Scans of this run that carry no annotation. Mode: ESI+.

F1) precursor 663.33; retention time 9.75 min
Dominant: [229.1864]
Intermediate: [344.0934 435.1248 507.1720 532.4169 541.6849 553.1709 598.1490 644.6810 645.3144]

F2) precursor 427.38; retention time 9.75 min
Dominant: [268.9427 286.9951]
Intermediate: [128.9828 315.1415 381.1473 408.8076 409.3133]
Minor: [251.2196 345.1607 391.1038]

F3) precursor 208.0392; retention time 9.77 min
Dominant: [166.9406 190.0078]
Intermediate: [126.1576 149.0780 179.9722 184.9877]
Minor: [138.0187 166.0063 191.1422 196.1839]

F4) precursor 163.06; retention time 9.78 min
Dominant: [116.9272 120.9064 121.8596]
Intermediate: [90.9047 106.9787 139.8896 145.0326]
Minor: [72.9827 135.0951 150.9546]

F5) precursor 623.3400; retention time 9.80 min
Dominant: [371.0945 424.1068 442.1534]
Intermediate: [257.9787 343.2079 579.0013]
Minor: [325.2156 353.1359 407.0580 605.1085]

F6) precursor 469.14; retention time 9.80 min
Dominant: [303.9283 451.0394]
Intermediate: [165.9603 276.0883]
Minor: [258.0586 286.0197 422.8694 433.2052 436.8217 460.7762]

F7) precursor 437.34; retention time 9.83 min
Dominant: [390.8873 392.1440]
Intermediate: [365.3300 418.4671 421.7562 428.4948]
Minor: [204.0646 405.2508 419.0991 420.0393]

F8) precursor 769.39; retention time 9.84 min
Dominant: [417.3503 569.9970 574.8954 670.9734 676.3181 682.2583 716.2589 737.2698 751.3453 762.2773]

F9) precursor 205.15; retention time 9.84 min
Dominant: [159.0313 162.9585 177.0072 186.9914 196.1020]
Intermediate: [120.8705 145.1298 149.0124 160.8683 188.0235]

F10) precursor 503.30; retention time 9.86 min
Dominant: [177.0746 221.1130 265.0563 309.2460 415.1539 459.1152 485.5005]
Intermediate: [223.2666 396.9654 484.7667]

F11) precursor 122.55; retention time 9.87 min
Dominant: [94.9209 105.0082 107.9264]
Intermediate: [86.0186 104.0632 116.8891]
Minor: [78.8737 93.0348 99.9574 102.0334]

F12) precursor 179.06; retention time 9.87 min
Dominant: [137.0127 161.0074 164.0052]
Intermediate: [87.9420 137.9109 147.1197]
Minor: [93.0692 117.0767 119.0379 150.9325]

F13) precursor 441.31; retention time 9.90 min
Dominant: [229.1180 326.2271]
Intermediate: [268.8800 281.0762 347.3294 399.7956 405.0175 423.0414]
Minor: [282.9883 382.2935]

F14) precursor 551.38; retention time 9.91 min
Dominant: [461.4040 497.3191 515.4136 533.0972]
Intermediate: [453.2495 471.4511 516.2061 519.1368 530.5129 542.8408]

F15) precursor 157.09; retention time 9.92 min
Dominant: [115.8479 138.9294]
Intermediate: [136.1445]
Minor: [96.9550 110.9209 112.9050 129.1477 134.1142 137.0249 144.9242]

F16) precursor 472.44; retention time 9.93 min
Dominant: [341.3287 418.8618 424.3733 425.9862 426.8394 427.3454 440.0011 452.3212 454.2130 455.1792]

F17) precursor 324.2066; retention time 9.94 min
Dominant: [269.1388]
Intermediate: [268.1256 307.2510]
Minor: [180.8909 213.0696 224.0807 278.9343 282.3059 289.2038 308.1604]

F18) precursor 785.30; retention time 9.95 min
Dominant: [602.2999 620.2610 634.0071 682.4544]
Intermediate: [427.0085 507.1559 694.0539 721.5778 727.8126 764.6580]

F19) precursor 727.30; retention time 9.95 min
Dominant: [544.2756 545.2911 562.0842 709.4115]
Intermediate: [470.0294 527.1052 534.2106 580.2783 598.3864 710.2785]

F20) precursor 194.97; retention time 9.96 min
Dominant: [153.8474 177.0215]
Intermediate: [88.9024 133.0669 134.9819 148.9401]
Minor: [138.0058 151.0727 152.9658 162.9478]

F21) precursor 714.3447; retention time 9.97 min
Dominant: [500.2001 564.1987 582.3141 621.2224 639.3544 696.4193]
Intermediate: [378.0934 553.9664 581.7927 682.2776]

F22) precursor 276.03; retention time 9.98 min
Dominant: [234.8212 258.0781]
Intermediate: [240.7944 244.1418 247.3091 257.3194]
Minor: [168.9638 245.0926 253.0015 258.9865]

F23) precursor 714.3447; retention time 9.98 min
Dominant: [501.1486 555.2406 565.0676 583.2480]
Intermediate: [458.2732 582.2473 622.1586 640.2521 696.9965 706.0269]

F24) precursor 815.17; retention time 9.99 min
Dominant: [681.2358 748.9772 761.0082 777.4505 783.1554 800.4372]
Intermediate: [584.1533 594.2288 600.3474 758.0333]

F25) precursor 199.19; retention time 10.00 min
Dominant: [157.8677]
Intermediate: [181.0117]
Minor: [82.9799 83.9366 93.9906 96.9703 98.1247 111.0952 156.8967 162.9880]

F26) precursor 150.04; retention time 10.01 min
Dominant: [105.8544 128.8820 131.9429 133.0383]
Intermediate: [121.9513]
Minor: [74.0036 88.0767 115.9167 120.9653]

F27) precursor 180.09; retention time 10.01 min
Dominant: [162.0954 162.9448]
Intermediate: [112.1476 124.0449 138.0238 138.8620 152.0679]
Minor: [60.0393 147.8478 164.1378]

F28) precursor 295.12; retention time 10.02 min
Dominant: [213.1089 231.0576 259.0665 277.0409]
Intermediate: [109.0654 150.9866 169.0871 215.2038 233.1375 241.1386]

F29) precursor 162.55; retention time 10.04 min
Dominant: [118.9107 119.9657]
Intermediate: [121.0233 139.9888 141.9570]
Minor: [104.1074 106.9286 134.0863 144.1039 145.0340]

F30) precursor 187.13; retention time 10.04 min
Dominant: [124.9395 145.8900 168.9263]
Intermediate: [87.9575 114.8720 142.8278 145.0790 150.9092 163.9939]
Minor: [175.0061]

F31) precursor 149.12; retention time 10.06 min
Dominant: [102.9656 117.0377 120.9642 131.0202]
Intermediate: [72.9722 107.0323]
Minor: [56.9105 78.9891 106.0589 139.8242]

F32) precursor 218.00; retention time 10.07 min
Dominant: [176.8626 200.0396 200.9377]
Intermediate: [97.0829 124.9788 171.9408 173.2127 189.0347 190.0456 199.0328]

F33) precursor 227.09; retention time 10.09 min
Dominant: [209.0522]
Intermediate: [164.9699 181.1159 191.0795]
Minor: [135.0552 162.9585 177.1791 185.8408 192.1334 199.0999]

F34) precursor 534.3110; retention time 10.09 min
Dominant: [518.3683]
Intermediate: [492.0898 499.1879 517.1246]
Minor: [279.2785 369.2685 462.8261 500.1787 504.1331 526.8817]

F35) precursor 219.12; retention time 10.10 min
Dominant: [201.0157]
Intermediate: [177.1247 183.0457]
Minor: [173.0969 177.9120 191.0414 198.1823 203.1717 207.2647 209.9081]

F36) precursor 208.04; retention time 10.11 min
Dominant: [166.8287 184.8399 190.0001]
Intermediate: [148.9518 161.9964 166.1369 187.0367]
Minor: [165.0867 189.1256 190.9678]

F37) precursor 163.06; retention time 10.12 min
Dominant: [90.9985 116.8791 120.9225 121.8340 139.9390]
Intermediate: [107.0272 134.9576 145.0770]
Minor: [72.9465 141.9243]

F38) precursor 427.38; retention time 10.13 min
Dominant: [268.9475 287.0756]
Intermediate: [129.0324 409.0878]
Minor: [251.1602 315.1028 372.9896 381.1289 392.4409 410.0940]

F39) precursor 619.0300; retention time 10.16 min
Dominant: [395.1146 433.0772 443.2701 447.0906 467.2331 502.8786 521.3280 550.4721 575.5555 598.2260]

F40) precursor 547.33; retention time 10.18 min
Dominant: [177.0072 392.1717 400.0855 415.4599 432.4207 441.1003 483.6721 502.1368 510.8994 511.5170]

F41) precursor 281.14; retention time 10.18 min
Dominant: [245.1043 263.0011]
Intermediate: [199.0312 217.0552 227.1223 235.0651]
Minor: [163.0700 166.9400 203.0903 239.8998]

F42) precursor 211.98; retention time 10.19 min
Dominant: [119.0492 170.0382 193.0785 194.0904 195.0759]
Intermediate: [94.0814 170.8316 190.9189]
Minor: [184.1339 198.2382]

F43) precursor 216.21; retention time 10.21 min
Dominant: [174.9919 197.9551]
Intermediate: [170.9727 199.0722]
Minor: [118.0378 133.9225 142.0060 170.1296 186.0381 195.2261]

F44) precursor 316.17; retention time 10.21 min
Dominant: [280.8481 298.0980 299.1334]
Intermediate: [242.0706 258.9858 270.0482 280.1523 282.3054 283.1956 283.8677]

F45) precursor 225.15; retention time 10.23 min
Dominant: [207.0360]
Intermediate: [123.1179 179.0063]
Minor: [133.0061 149.0786 151.0841 164.8760 167.0414 189.1373 210.1610]

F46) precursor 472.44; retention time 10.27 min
Dominant: [261.9647 341.2421 427.0799 428.1676 429.1761 436.4870 437.3814 454.1116 455.0430 463.7197]

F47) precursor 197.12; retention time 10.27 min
Dominant: [135.0161 179.0186]
Intermediate: [155.9727 161.1453 165.0174]
Minor: [95.0101 106.8719 133.0683 151.1299 175.8878]

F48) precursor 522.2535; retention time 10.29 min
Dominant: [433.0977 504.3740]
Intermediate: [415.0453]
Minor: [278.2417 357.4165 360.3183 469.1094 476.0782 486.0594 507.0424]

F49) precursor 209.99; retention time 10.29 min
Dominant: [127.0277 168.8747 192.0318 192.9700 194.0757]
Intermediate: [77.0249 122.0680 150.8685 154.0836 191.0573]

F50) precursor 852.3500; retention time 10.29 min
Dominant: [572.1346 725.5187 761.2245 786.3295 798.3787 816.1729 834.0599]
Intermediate: [451.0920 705.7058 832.4202]

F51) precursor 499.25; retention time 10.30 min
Dominant: [318.2181 329.2503 481.1617 481.9031 484.4246]
Intermediate: [177.0053 272.7349 325.2175 339.0172 442.4379]

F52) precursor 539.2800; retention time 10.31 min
Dominant: [278.1366 378.9917 419.3149 447.0704 475.2209 477.0662 492.5487 508.6133 520.0375 521.1502]

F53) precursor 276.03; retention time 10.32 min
Dominant: [199.0446 234.9362 258.1613 258.9528]
Intermediate: [231.2238 257.0557]
Minor: [212.9792 219.9606 241.1684 270.1752]

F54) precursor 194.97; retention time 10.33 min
Dominant: [153.8752]
Intermediate: [135.0189 176.9116]
Minor: [57.9003 133.0138 138.0961 151.0418 152.9313 166.1278 174.0415]

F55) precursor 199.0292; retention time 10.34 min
Dominant: [68.9289 80.8722 82.9306 93.0100 94.9345 96.9396 107.0071 121.0448 157.9727 180.9936]

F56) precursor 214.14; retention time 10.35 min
Dominant: [196.0932]
Intermediate: [157.8424 173.0401]
Minor: [151.0327 167.8243 171.1537 192.9080 197.0962 201.9983 205.0709]

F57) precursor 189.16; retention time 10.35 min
Dominant: [147.8425 167.8986 171.1160]
Intermediate: [147.1060 161.0807 165.8505 172.1546]
Minor: [119.0688 134.8914 144.9810]

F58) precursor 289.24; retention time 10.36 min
Dominant: [247.8386 271.0913]
Intermediate: [144.8880 243.2263 252.8978 257.2488]
Minor: [216.8577 247.0970 259.0734 261.2791]

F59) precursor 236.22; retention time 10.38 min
Dominant: [180.1076 190.9330 194.8634]
Intermediate: [178.9339 189.8700 217.9763 219.1669]
Minor: [162.0140 223.7824 227.0179]

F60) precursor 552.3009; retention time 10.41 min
Dominant: [367.9405 516.2487 534.3094 534.8781]
Intermediate: [387.2331 491.7363 492.4722 493.4637 517.0713 538.5552]

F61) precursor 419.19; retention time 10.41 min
Dominant: [239.1712 401.1614]
Intermediate: [256.8904 358.2790 410.0591]
Minor: [345.8042 359.3042 383.2189 400.4102 410.6626]

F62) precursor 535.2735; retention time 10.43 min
Dominant: [221.1275 355.1563 371.2939 477.9233 485.7509 497.1205 499.2465 502.7899 516.7860 522.5421]

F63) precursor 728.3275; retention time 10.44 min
Dominant: [335.0147 563.3022 710.1840]
Intermediate: [448.0545 542.9495 545.1039 546.0466 639.8000 719.2679]
Minor: [593.9874]

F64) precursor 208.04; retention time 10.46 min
Dominant: [166.8841]
Intermediate: [112.1059 149.0577 172.1581 180.1785 184.9210 190.0014 191.0629]
Minor: [124.1196 134.0173]

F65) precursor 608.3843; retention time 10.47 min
Dominant: [592.1914]
Intermediate: [573.2653 591.2471]
Minor: [309.1805 353.2315 354.3073 492.4824 503.1802 504.0729 548.3920]

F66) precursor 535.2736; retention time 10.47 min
Dominant: [392.3372 433.2406 500.1493 502.5594 505.3879 517.3807 518.1318 518.9086 519.4265 527.8879]

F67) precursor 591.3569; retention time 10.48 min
Dominant: [177.0133 220.9958 264.9993 308.9911 327.0444 453.0396 459.1924 509.4435 547.2102 572.8477]

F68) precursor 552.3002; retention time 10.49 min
Dominant: [465.2433 479.3998 517.5472 535.2335 536.1740 540.5935 544.3825]
Intermediate: [338.1327 453.1657 534.6193]

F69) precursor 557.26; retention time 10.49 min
Dominant: [401.2788 487.2909 515.1627]
Intermediate: [395.2365 516.2666 539.1399]
Minor: [396.0659 402.4153 488.1484 538.4488]

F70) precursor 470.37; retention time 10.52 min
Dominant: [452.1505 453.3797 454.7200 455.2955 464.4254]
Intermediate: [241.2078 433.9147 434.8136 435.4324 461.2080]

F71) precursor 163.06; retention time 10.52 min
Dominant: [106.8740 116.8827 120.9125 121.9280 145.0943]
Intermediate: [91.0138 135.0819]
Minor: [104.9371 126.8451 139.9383]

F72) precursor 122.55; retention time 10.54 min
Dominant: [80.9288 86.0533 102.0366 104.0408 104.8963]
Intermediate: [82.0489 89.8846 93.9701 95.0690]

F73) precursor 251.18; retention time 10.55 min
Dominant: [117.0494 175.0204 233.0742]
Intermediate: [115.0421 176.9192 192.8917 219.0793]
Minor: [170.9989 201.0500 205.0632]

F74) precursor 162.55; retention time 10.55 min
Dominant: [119.0201 119.8997 121.8688]
Intermediate: [142.0244 144.0255 144.9449]
Minor: [105.0380 137.1512 140.0021 159.8924]

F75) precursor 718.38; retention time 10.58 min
Dominant: [368.9237 431.2620 472.3323 569.7086 606.0038 613.4264 643.6104 658.1903 665.5551 679.9712]

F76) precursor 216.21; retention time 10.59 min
Dominant: [197.9294]
Intermediate: [171.0127 174.8930]
Minor: [122.0935 153.8693 155.9930 170.0489 172.1185 194.7798 199.0471]

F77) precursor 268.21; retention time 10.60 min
Dominant: [223.0778 231.9472 250.2070 251.0258]
Intermediate: [153.8192 212.2619 224.1886 225.9203 227.0714 244.8493]

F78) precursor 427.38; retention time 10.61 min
Dominant: [268.9747 287.2545 409.1490]
Intermediate: [128.9284 251.0149 373.1681 381.0677]
Minor: [392.1084 395.4653 418.9639]

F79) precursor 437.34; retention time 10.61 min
Dominant: [391.9883]
Intermediate: [390.9189 419.1367 420.2306]
Minor: [226.1094 247.0977 267.2162 344.9629 396.2914 401.2548]

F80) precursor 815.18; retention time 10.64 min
Dominant: [779.1469 782.5204 787.8994]
Intermediate: [289.2488 559.3448 666.4891 748.5516 773.8904 796.7275 797.3523]

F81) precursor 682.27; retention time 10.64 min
Dominant: [420.0219 664.1848]
Intermediate: [263.2408 374.0826 392.1181 512.5858 616.6904 637.2513 673.0004]
Minor: [518.5081]

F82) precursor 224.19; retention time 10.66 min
Dominant: [164.0501 165.0827 182.9667 206.0128 206.9644]
Intermediate: [163.2005 177.9661 200.9901]
Minor: [176.9792 203.2513]

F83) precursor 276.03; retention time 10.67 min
Dominant: [234.9184 258.1092 259.0365]
Intermediate: [161.1272 231.1491 240.8424 257.3069]
Minor: [148.0659 193.0914 229.9681]

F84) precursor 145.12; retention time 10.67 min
Dominant: [98.9060 103.8821 126.9393]
Intermediate: [86.9254 97.0057 102.9175 108.9533 114.9934 116.9793 121.9998]

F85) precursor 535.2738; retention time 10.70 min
Dominant: [315.0902 461.2867 488.4373 491.0754 498.6798 501.5638 503.7366 506.0457 519.0795 527.9403]

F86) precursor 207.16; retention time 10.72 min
Dominant: [130.9220 189.0294]
Intermediate: [72.9900 117.0514 147.0703 160.9568]
Minor: [149.0537 165.0082 174.9786 179.1101]

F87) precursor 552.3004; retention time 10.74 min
Dominant: [337.1472 429.0404 499.0416 534.3817 534.9299]
Intermediate: [327.0599 388.8279 481.0818 516.0919 533.8090]

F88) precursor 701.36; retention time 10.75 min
Dominant: [277.1861 455.1101 513.1850 551.3824 570.2413 683.4427 693.2658]
Intermediate: [440.7288 583.1025 666.3647]

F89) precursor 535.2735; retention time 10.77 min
Dominant: [349.2054 388.9029 495.0000 506.9661 517.2017]
Intermediate: [211.0006 267.0791 477.3625 499.2256 516.5596]

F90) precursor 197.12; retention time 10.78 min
Dominant: [134.9905 178.9834]
Intermediate: [161.0344]
Minor: [106.9954 132.9548 137.0654 151.0789 175.9269]

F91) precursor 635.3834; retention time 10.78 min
Dominant: [487.9895 488.9110 504.2437 520.3899 573.8003 580.8518 591.4858 598.0035 598.8340 627.1549]

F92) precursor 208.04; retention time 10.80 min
Dominant: [132.0273 167.0323 187.0107 190.0429]
Intermediate: [149.1243 162.1169 165.8885 185.0425 191.1006 208.0365]

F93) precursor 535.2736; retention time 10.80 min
Dominant: [321.1079 403.2398 472.9597 482.1271 500.3310 501.1388 508.9412 518.2266 519.3759 524.7402]

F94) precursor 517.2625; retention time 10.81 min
Dominant: [361.3316 385.0164 459.3427 461.2911 479.1570 481.1166 495.6831 499.3627 502.3696 508.2174]

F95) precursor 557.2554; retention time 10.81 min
Dominant: [395.1956 396.2680 401.3050 487.0854 515.2579 516.2379 540.3872]
Intermediate: [447.1888 475.0635 539.5112]

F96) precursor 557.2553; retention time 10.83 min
Dominant: [395.2890 401.1772 475.2540 487.3614 515.1883]
Intermediate: [447.2549 448.2969 516.1603 539.2916]
Minor: [497.0664]

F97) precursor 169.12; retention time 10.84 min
Dominant: [110.9303]
Intermediate: [108.9171 151.0050]
Minor: [122.8948 127.0000 127.8739 132.9072 136.9877 147.9651 159.9861]

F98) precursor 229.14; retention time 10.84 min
Dominant: [184.0891 211.0368 220.1853]
Intermediate: [147.9776 151.1076 160.0900 188.0038 192.1207 193.0158 201.0921]

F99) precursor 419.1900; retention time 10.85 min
Dominant: [239.2158 257.0574 401.1691]
Intermediate: [340.1860 383.1997]
Minor: [368.9682 380.8375 381.3892 410.7491 412.7186]

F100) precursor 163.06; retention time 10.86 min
Dominant: [117.0726 120.9085 121.8420 145.0315]
Intermediate: [89.0948 90.9828 107.0009 135.0238]
Minor: [119.0662 142.0473]

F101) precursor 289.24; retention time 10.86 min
Dominant: [248.1264 271.1446]
Intermediate: [215.2714 227.2470 228.8283 243.0108 244.0697 253.0140 279.7363 280.2404]

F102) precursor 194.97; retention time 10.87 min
Dominant: [153.8263]
Intermediate: [134.9277 177.0224]
Minor: [57.9536 89.0191 133.0148 138.0491 149.0736 151.0220 152.9191]

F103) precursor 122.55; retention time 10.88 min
Dominant: [95.0081 104.9581]
Intermediate: [78.9189 92.9182]
Minor: [87.9167]

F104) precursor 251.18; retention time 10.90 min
Dominant: [117.0282 174.9944 192.9907 233.0283]
Intermediate: [100.9979 230.2027]
Minor: [177.0813 204.8204 205.8967 210.0219]

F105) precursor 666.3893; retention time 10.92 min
Dominant: [649.1755 650.2593]
Intermediate: [631.0782 632.0193]
Minor: [234.9380 323.1673 324.1359 397.0732 552.2729 603.1630]

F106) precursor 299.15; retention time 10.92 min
Dominant: [263.0914 281.0490]
Intermediate: [238.9870 245.2289 256.9765 258.1215 282.0217]
Minor: [241.9222 270.9435 284.0455]

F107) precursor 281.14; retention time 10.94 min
Dominant: [245.0610 263.0083]
Intermediate: [227.1698 235.0726]
Minor: [171.1631 199.0826 203.1692 209.1399 217.0785 224.9651]

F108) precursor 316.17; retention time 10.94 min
Dominant: [298.0443 298.9755]
Intermediate: [253.0986 260.0608 263.0668 270.9679 274.9292 281.0769 287.1436 295.1212]

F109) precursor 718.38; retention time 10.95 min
Dominant: [700.3026]
Intermediate: [307.6703 441.4708 488.9856 496.1351 552.1769 629.2892 664.8653 669.9666 710.0987]

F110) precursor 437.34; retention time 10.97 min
Dominant: [391.0233 392.0527]
Intermediate: [419.2801]
Minor: [261.0328 287.2572 325.2513 330.1721 405.0836 418.7546 420.2899]

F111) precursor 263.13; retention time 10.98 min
Dominant: [216.9825 244.9968]
Intermediate: [221.0340 227.0380]
Minor: [150.9423 185.1487 199.0137 200.9859 219.1035 221.9733]

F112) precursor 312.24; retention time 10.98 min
Dominant: [270.9311 285.2404 295.2706]
Intermediate: [249.1204 256.0811 266.2420 267.0562 290.6980 294.0211]
Minor: [275.9963]

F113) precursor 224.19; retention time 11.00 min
Dominant: [164.8938 178.0588 182.9462 206.9627]
Intermediate: [164.0896 205.9645]
Minor: [121.0214 163.0552 179.2226 182.1166]

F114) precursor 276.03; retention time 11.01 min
Dominant: [234.9878]
Intermediate: [217.1949 230.1298 231.1113 247.0581 256.9560 257.7898]
Minor: [123.0514 214.0942 234.2380]

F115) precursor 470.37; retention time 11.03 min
Dominant: [434.9650 452.3094 453.3020]
Intermediate: [293.9818 308.1489 324.0599 398.9324 416.8544 427.0176 438.4642]

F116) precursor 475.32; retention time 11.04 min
Dominant: [475.3260]
Intermediate: [457.3068]
Minor: [334.7878 458.3386 465.8895]

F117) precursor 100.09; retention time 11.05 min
Dominant: [58.0691 83.0882]
Intermediate: [59.0833]

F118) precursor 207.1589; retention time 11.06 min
Dominant: [72.9355 130.8933 189.0056]
Intermediate: [116.9804 146.9267 150.9850 160.8891 164.9795 179.0769 197.9812]

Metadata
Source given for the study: sea water
Acquired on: TSQ Vantage (Thermo Scientific)
Method: reverse phase LC, TSQ Vantage SRM, ESI
Setting: coastal bay, surface water
Material: surface seawater
Project: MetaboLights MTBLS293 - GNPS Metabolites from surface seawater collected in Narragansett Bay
